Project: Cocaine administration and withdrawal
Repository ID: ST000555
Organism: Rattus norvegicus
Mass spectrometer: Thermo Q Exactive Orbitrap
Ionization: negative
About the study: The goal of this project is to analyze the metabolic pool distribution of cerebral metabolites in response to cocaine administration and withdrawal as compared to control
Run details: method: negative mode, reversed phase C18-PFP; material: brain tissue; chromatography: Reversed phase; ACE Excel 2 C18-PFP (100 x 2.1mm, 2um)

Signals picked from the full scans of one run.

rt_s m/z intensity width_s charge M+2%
335 637.4 9.9e5 2 1 8
335 364.3 3.6e5 2 1 -
335 636.5 2.3e5 2 - -
335 635.7 1.6e5 2 - -
335 363.4 1.3e5 2 - -
335 445.4 9.7e4 38 - -
335 896.1 4.6e4 9 - -
335 832.7 4.3e4 8 - -
335 650.4 4.2e4 2 1 -
335 317.6 5.9e6 2 - -
335 316.7 7.6e5 2 - -
335 345.3 2.5e5 46 - -
335 714.5 1.0e5 8 - -
335 648.7 5.0e4 48 - -
335 760.6 4.3e4 17 - -
336 602.3 2.4e5 1 1 -
336 646.7 2.2e5 43 - -
336 333.4 1.5e5 5 - -
336 616.2 9.2e4 2 - -
336 615.3 7.3e4 2 - -
336 328.4 7.2e4 3 - -
336 353.4 5.7e4 3 1 -
337 283.3 3.0e7 2 1 2
337 567.0 2.0e6 2 1 10
337 329.0 4.5e5 2 1 -
337 566.1 3.9e5 2 - -
337 715.6 4.0e4 11 - -
338 883.6 9.9e4 6 1 -
339 645.8 6.6e4 31 - -
339 309.3 6.7e5 2 1 5
339 886.7 5.8e4 2 - -
340 784.5 5.4e4 6 1 25
340 478.4 2.3e5 2 1 8
340 363.2 6.8e4 2 1 -
340 275.3 4.5e4 2 1 -
341 568.0 7.2e4 2 1 6
341 297.4 1.1e5 3 - -
341 554.1 7.9e4 2 1 -
341 452.4 6.5e4 2 1 7
343 796.2 6.0e4 6 1 10
344 478.4 1.3e6 2 1 5
344 297.3 1.8e5 2 1 -
344 561.8 8.2e4 2 1 -
344 957.0 7.4e4 3 1 -
344 299.4 5.6e4 2 1 -
345 957.4 7.5e4 4 - -
345 956.7 3.9e4 8 - -
345 618.0 7.5e4 3 1 -
345 604.1 6.6e4 3 1 16
345 695.4 4.1e4 2 1 18
346 859.6 2.9e5 5 1 27
347 580.1 9.1e4 2 1 -
347 594.1 6.6e4 3 1 15
347 389.2 4.0e5 2 1 6
347 301.3 1.3e5 2 1 -
347 284.3 5.1e4 3 1 -
347 418.6 4.4e4 3 1 11
347 315.2 4.2e4 2 - -
347 375.1 4.0e4 3 1 -
348 407.0 4.6e4 2 1 -
348 895.0 4.4e4 9 - -
349 886.7 8.6e4 4 - -
349 877.4 8.3e4 12 1 17
350 904.5 7.0e4 7 - -
350 277.3 3.0e5 2 1 7
350 350.8 1.3e5 2 1 -
350 394.9 1.1e5 2 1 -
350 365.2 1.1e5 2 1 -
350 259.3 9.8e4 2 1 -
350 394.1 9.6e4 2 - -
352 890.2 7.4e4 36 - -
353 311.4 8.9e5 2 1 3
354 631.5 1.4e5 5 1 17
354 253.3 2.4e5 2 1 -
354 370.5 4.3e4 3 - -
355 370.9 1.1e5 3 1 -
355 326.9 7.6e4 2 1 -
357 415.2 6.2e4 2 1 -
357 570.0 6.1e4 2 - -
357 556.1 5.6e4 2 1 12
357 279.3 6.3e4 2 1 -
358 480.3 3.8e5 2 1 7
358 367.4 1.0e5 3 - -
359 886.5 4.0e4 13 - -
359 965.3 1.1e5 3 1 14
359 717.6 4.4e4 20 - -
359 848.4 4.0e4 12 - -
359 391.2 3.9e5 2 1 7
359 285.2 3.7e5 2 1 2
359 303.3 3.7e5 2 1 3
359 377.1 1.2e5 2 1 -
359 409.1 8.2e4 2 1 -
359 376.4 7.7e4 2 - -
359 317.3 4.5e4 2 - -
360 420.8 1.4e5 2 1 9
361 659.6 7.1e5 8 1 12
361 742.8 5.7e4 9 - -
361 596.0 1.5e5 2 1 -
361 582.1 1.3e5 2 1 9
361 831.7 5.2e4 33 - -
